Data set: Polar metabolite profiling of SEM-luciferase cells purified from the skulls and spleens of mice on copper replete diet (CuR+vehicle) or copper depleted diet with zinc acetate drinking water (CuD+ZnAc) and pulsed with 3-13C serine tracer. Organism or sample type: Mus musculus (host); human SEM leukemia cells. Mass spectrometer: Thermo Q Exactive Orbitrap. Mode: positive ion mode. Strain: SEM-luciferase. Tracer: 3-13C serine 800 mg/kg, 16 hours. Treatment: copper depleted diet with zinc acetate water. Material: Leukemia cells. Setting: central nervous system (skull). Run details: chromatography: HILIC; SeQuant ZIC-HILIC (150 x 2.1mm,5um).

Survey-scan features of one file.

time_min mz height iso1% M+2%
8.88 120.101 4.1e5 - -
8.88 142.049 4.1e5 - -
8.88 465.996 4.0e5 - -
8.88 300.081 3.5e5 - -
8.88 570.423 2.7e5 - -
8.90 139.055 1.3e6 - -
8.90 70.065 1.2e6 - -
8.90 160.073 1.1e6 - -
8.90 345.089 1.1e6 - -
8.90 76.458 6.5e5 - -
8.90 76.457 5.6e5 - -
8.90 81.044 4.5e5 - -
8.90 482.375 4.2e5 - -
8.90 130.097 4.2e5 - -
8.90 157.060 3.8e5 - -
8.90 154.049 2.7e5 - -
8.90 132.101 2.2e5 - -
8.92 620.402 6.1e5 - -
8.92 180.086 5.6e5 - -
8.92 158.092 5.3e5 - -
8.92 485.100 4.8e5 - -
8.92 340.972 3.8e5 - -
8.92 461.332 3.0e5 - -
8.92 244.159 2.6e5 - -
8.92 318.163 2.5e5 - -
8.94 176.094 9.3e5 - -
8.94 347.001 8.5e5 - -
8.94 188.175 4.6e5 - -
8.94 112.086 4.4e5 - -
8.94 111.055 4.2e5 - -
8.96 376.007 1.1e6 - -
8.96 141.065 8.9e5 - -
8.96 159.083 8.7e5 - -
8.96 234.151 7.3e5 - -
8.96 438.353 4.1e5 - -
8.96 400.232 3.9e5 - -
8.96 403.008 3.7e5 - -
8.96 444.306 3.6e5 - -
8.96 96.044 2.9e5 - -
8.96 176.165 2.8e5 - -
8.96 300.190 2.6e5 - -
8.96 159.130 2.4e5 - -
8.96 152.070 2.0e5 - -
8.98 176.108 6.8e5 - -
8.98 630.049 5.8e5 - -
8.98 532.350 5.2e5 - -
8.98 563.088 5.1e5 - -
8.98 324.031 4.3e5 - -
8.98 161.128 3.4e5 - -
8.98 317.042 3.3e5 - -
8.98 420.034 3.3e5 - -
8.98 459.047 3.3e5 - -
8.98 86.060 3.0e5 - -
9.00 542.991 9.7e5 - -
9.00 454.093 6.6e5 - -
9.00 477.052 5.5e5 - -
9.00 126.266 4.7e5 - -
9.00 490.516 2.4e5 - -
9.02 806.093 5.6e5 - -
9.02 272.992 5.2e5 - -
9.02 176.114 3.7e5 - -
9.02 850.041 3.0e5 - -
9.04 306.047 1.1e6 - -
9.04 859.044 9.7e5 51 58
9.04 437.067 7.0e5 - -
9.04 530.019 7.0e5 - -
9.04 677.050 5.8e5 - -
9.04 699.031 5.4e5 - -
9.04 504.978 5.2e5 - -
9.04 405.175 3.7e5 - -
9.04 505.346 3.6e5 - -
9.04 177.032 3.3e5 - -
9.04 472.100 2.6e5 - -
9.04 529.042 2.5e5 - -
9.04 300.091 2.4e5 - -
9.04 269.098 2.2e5 - -
9.04 112.075 2.0e5 - -
9.04 265.072 2.0e5 - -
9.06 174.023 1.0e6 - -
9.06 722.476 6.2e5 - -
9.06 155.010 4.2e5 - -
9.06 863.041 4.2e5 - -
9.06 150.026 3.3e5 - -
9.06 344.211 2.8e5 - -
9.06 463.062 2.2e5 - -
9.06 144.138 2.1e5 - -
9.07 457.278 1.2e6 - -
9.07 164.055 7.2e5 - -
9.07 284.043 5.7e5 - -
9.07 445.357 5.2e5 - -
9.07 182.164 4.6e5 - -
9.07 680.446 4.3e5 - -
9.07 789.587 4.2e5 - -
9.07 164.073 3.6e5 - -
9.07 663.419 3.5e5 - -
9.07 214.045 3.5e5 - -
9.07 560.044 3.5e5 - -
9.07 398.060 3.5e5 - -
9.07 354.320 3.3e5 - -
9.07 366.997 3.1e5 - -
